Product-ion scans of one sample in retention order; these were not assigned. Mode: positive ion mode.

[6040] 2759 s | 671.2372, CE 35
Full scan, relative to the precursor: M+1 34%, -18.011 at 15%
STRONG, > 20 %: [352.3214 400.3130 405.3271 431.0756 495.2895 504.9911 507.2321 508.2833 509.3592 524.4187 534.2988 541.8973 562.6830 570.9888 573.2005 575.3758 577.7840 591.3708 598.4947 607.8723 609.3912 618.3669 630.9050 646.1624 650.4981 652.8552 653.7964 654.5011]

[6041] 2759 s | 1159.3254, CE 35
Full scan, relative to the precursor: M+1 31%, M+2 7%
STRONG, > 20 %: [542.5062 548.4647 727.3617 730.2773 918.2693 992.7517 1028.4984 1100.8673]

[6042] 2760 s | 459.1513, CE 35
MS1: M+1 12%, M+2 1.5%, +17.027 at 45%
WEAK, ≤ 20 %: [197.1191 207.1545 211.1299 312.2589 319.1096 378.3215 386.0414 396.0698 422.2675 423.2162 430.9223 450.3643]
STRONG, > 20 %: [330.2037 441.2061]

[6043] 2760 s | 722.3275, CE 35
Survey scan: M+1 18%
WEAK, ≤ 20 %: [217.1895 235.1488 271.0912 275.1178 303.3134 320.7975 396.0646 396.7494 411.2409 515.1891 575.4692 587.7366 595.1541 615.1263 657.5756 663.4978 676.2878 677.4378 684.5911 686.5214]
STRONG, > 20 %: [338.9232 572.1028 572.8812 703.3992 704.1308]

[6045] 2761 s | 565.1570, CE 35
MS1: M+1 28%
STRONG, > 20 %: [271.0959 433.1073]

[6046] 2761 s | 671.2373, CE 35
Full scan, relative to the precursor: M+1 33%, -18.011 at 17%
WEAK, ≤ 20 %: [233.9952 299.8669 363.9247 394.4034 457.7295 486.4987 536.3141 542.1477 543.4006 560.9745 570.6631 573.2452 602.7172 616.6964 635.5544 653.5192 663.3195]
STRONG, > 20 %: [291.0616 324.2758 342.1649 365.8578 598.6486 607.7051 622.9003 623.9176 627.0798 646.3127 654.3380]

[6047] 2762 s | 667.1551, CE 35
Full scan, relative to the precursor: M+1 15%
STRONG, > 20 %: [287.0991 535.1979]

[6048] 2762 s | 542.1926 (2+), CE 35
WEAK, ≤ 20 %: [310.1710 450.9195 459.7931 504.6889 523.3013 526.2310 774.1520 913.3240]
STRONG, > 20 %: [468.7083 477.6738 524.2729 533.1904]

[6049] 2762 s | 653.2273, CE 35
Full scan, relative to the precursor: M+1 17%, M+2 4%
WEAK, ≤ 20 %: [253.0607 271.1644 272.1296 313.1026 477.1347 617.2398 634.6216]
STRONG, > 20 %: [315.1045 635.2431]

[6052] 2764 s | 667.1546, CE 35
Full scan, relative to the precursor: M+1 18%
STRONG, > 20 %: [287.0806 535.1425]

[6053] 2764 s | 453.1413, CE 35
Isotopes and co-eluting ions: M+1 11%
WEAK, ≤ 20 %: [163.2130 249.0943 283.2006 301.0084 309.2115 315.2771 322.2548 367.7558 372.7282 378.8337 386.3221 389.0798 399.7531 402.9444 404.0479 409.3887 417.1406 425.2460 438.3547 444.7832]
STRONG, > 20 %: [290.3214 388.3708 412.4735 434.2635 435.2891 444.1449]

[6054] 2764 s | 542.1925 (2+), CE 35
WEAK, ≤ 20 %: [310.1532 459.6375 504.7531 508.3049 526.2512 774.3773 913.3293]
STRONG, > 20 %: [468.6506 477.6328 524.1921 533.1916]

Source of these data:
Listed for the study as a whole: Petroselinum crispum, blank sample
Acquired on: LTQ-FT (Thermo Fisher Scientific)
This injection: tissue: root; treatment: cultivation shelf grown, 34S labeled; organism: Petroselinum crispum; cultivar: Paramount
Dataset: LC-MS analysis of parsley
Accession: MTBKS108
